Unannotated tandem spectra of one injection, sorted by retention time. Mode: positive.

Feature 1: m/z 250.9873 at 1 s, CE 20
Ion m/z	I
250.989	449
241.988	999
223.976	905
196.966	429

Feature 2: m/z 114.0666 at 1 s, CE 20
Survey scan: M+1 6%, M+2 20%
Ion m/z	I
114.068	999
70.065	852

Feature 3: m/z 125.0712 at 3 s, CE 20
Ion m/z	I
125.072	999
84.045	609

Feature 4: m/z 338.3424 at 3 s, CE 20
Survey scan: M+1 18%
Ion m/z	I
338.341	924
90.055	999

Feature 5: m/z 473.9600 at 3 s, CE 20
Ion m/z	I
473.956	999

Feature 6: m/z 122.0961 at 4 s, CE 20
Ion m/z	I
122.097	999

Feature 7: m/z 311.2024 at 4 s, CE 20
Ion m/z	I
311.202	332
149.024	323
91.054	999

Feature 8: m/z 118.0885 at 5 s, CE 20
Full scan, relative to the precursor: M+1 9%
Ion m/z	I
72.081	999

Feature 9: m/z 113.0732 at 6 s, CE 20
Ion m/z	I
70.066	999

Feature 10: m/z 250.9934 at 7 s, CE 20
Ion m/z	I
241.988	561
223.977	999
196.966	478

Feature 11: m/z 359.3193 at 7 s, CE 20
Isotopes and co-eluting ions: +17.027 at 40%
Ion m/z	I
163.074	999

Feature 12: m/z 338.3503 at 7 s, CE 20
Ion m/z	I
338.341	999

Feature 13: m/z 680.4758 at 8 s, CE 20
Ion m/z	I
665.459	102
664.457	439
663.454	999
607.392	129

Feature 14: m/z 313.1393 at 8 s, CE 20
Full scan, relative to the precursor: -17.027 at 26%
Ion m/z	I
311.202	202
297.279	186
149.024	420
91.054	999

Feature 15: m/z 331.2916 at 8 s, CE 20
Ion m/z	I
149.025	250
91.055	999

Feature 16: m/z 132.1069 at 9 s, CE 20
Ion m/z	I
89.070	227
86.096	999

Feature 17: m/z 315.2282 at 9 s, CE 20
Ion m/z	I
315.230	323
149.023	314
91.054	999

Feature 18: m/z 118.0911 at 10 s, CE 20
Ion m/z	I
72.081	999

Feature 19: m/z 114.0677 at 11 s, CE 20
Ion m/z	I
114.066	748
70.065	999

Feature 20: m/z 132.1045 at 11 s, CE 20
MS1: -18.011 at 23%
Ion m/z	I
86.097	999

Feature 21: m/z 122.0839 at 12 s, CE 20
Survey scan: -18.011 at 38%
Ion m/z	I
122.097	999

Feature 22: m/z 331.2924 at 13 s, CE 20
Ion m/z	I
329.211	372
149.023	447
91.055	999

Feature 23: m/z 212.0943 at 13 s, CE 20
Ion m/z	I
212.094	999

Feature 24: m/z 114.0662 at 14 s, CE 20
Ion m/z	I
114.068	867
70.066	999

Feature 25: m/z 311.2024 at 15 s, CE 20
Ion m/z	I
311.202	377
149.023	261
91.054	999

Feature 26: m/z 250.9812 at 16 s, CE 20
Ion m/z	I
241.987	608
223.977	999
196.966	641

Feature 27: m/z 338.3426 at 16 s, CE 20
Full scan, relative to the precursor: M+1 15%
Ion m/z	I
338.344	999
90.055	454

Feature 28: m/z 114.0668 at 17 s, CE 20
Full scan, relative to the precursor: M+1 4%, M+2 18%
Ion m/z	I
114.066	999
70.066	656

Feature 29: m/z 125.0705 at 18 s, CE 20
Ion m/z	I
125.072	999
84.045	788

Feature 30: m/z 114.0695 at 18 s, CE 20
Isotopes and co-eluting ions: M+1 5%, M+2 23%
Ion m/z	I
114.067	743
70.065	999

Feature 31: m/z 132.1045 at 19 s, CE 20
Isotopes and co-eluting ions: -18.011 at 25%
Ion m/z	I
86.096	999

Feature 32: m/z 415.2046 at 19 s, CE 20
Ion m/z	I
119.086	999

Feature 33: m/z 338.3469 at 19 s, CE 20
Ion m/z	I
338.342	999
90.055	675

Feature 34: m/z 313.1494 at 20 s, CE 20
Ion m/z	I
311.200	253
149.025	212
91.055	999

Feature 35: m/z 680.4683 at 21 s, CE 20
Ion m/z	I
665.461	104
664.457	480
663.453	999
607.388	184

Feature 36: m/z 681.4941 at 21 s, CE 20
Ion m/z	I
665.462	181
664.459	555
663.456	999
607.397	242

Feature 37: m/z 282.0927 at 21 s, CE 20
Ion m/z	I
73.028	999

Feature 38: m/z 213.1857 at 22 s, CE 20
Ion m/z	I
212.096	999

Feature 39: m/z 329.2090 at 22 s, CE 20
Ion m/z	I
149.023	389
91.055	999

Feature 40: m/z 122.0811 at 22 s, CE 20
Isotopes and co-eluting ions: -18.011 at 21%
Ion m/z	I
122.097	999

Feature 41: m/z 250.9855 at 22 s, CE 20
Ion m/z	I
250.988	509
241.987	702
223.977	999
196.967	538

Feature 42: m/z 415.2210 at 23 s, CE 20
Ion m/z	I
119.086	999

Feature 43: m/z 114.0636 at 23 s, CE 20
Ion m/z	I
114.066	999
70.066	625

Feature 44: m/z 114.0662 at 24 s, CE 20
Ion m/z	I
114.067	952
70.065	999

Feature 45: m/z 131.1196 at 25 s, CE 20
Ion m/z	I
131.121	225
86.097	999

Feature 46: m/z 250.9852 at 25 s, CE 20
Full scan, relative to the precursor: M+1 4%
Ion m/z	I
250.988	593
241.989	805
223.976	999
196.967	595

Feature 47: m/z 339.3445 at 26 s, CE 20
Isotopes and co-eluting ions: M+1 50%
Ion m/z	I
90.055	999

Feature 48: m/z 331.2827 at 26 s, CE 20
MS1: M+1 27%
Ion m/z	I
149.024	289
91.054	999

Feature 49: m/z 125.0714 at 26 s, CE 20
Ion m/z	I
125.072	999

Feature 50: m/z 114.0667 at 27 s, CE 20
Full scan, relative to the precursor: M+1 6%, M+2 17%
Ion m/z	I
114.066	766
70.065	999

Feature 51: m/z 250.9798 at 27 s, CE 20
Ion m/z	I
241.987	917
223.977	999
196.966	448

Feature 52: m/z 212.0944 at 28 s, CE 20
Ion m/z	I
212.095	999

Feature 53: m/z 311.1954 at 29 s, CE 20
Ion m/z	I
311.200	433
149.024	410
91.055	999

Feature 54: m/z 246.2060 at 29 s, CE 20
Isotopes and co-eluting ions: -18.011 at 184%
Ion m/z	I
246.207	999

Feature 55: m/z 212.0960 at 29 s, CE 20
Ion m/z	I
212.096	999

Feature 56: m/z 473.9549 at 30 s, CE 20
Ion m/z	I
473.957	999

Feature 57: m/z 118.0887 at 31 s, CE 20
Ion m/z	I
72.081	999

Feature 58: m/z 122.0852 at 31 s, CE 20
Ion m/z	I
122.097	999

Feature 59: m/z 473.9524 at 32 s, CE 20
Ion m/z	I
473.962	999

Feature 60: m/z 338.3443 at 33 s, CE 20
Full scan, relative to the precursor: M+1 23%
Ion m/z	I
338.343	999

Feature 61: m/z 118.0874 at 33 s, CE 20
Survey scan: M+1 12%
Ion m/z	I
72.081	999

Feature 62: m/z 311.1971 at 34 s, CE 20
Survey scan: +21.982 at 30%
Ion m/z	I
311.202	413
91.055	999

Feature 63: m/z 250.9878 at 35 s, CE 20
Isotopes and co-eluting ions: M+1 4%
Ion m/z	I
250.987	549
241.988	771
223.976	999
196.966	483

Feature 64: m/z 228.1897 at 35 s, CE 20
Ion m/z	I
95.085	999
81.070	476

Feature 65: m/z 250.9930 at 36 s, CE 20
Ion m/z	I
241.987	819
223.977	999
196.967	579

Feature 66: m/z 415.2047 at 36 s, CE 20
Ion m/z	I
119.086	999

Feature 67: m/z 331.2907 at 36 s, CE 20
Ion m/z	I
149.025	437
91.054	999

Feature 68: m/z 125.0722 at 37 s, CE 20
Ion m/z	I
125.071	999

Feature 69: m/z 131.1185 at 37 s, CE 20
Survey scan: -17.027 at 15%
Ion m/z	I
86.097	999

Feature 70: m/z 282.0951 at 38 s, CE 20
Ion m/z	I
73.029	999

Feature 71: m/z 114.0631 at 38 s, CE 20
Ion m/z	I
114.066	839
70.065	999

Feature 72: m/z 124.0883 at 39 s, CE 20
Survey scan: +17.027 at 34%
Ion m/z	I
122.098	999

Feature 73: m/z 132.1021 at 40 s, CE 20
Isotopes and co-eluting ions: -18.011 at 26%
Ion m/z	I
86.097	999

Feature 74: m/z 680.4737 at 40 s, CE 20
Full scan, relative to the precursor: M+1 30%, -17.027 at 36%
Ion m/z	I
665.466	159
664.459	496
663.455	999
607.393	230

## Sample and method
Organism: Homo sapiens
Mass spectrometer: Bruker Impact II QqTOF
Material: serum
Clinical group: compensated NAFLD-related cirrhosis
Method: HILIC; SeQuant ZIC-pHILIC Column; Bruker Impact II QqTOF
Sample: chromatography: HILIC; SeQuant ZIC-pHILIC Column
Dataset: Cirrhosis-related metabolomics study
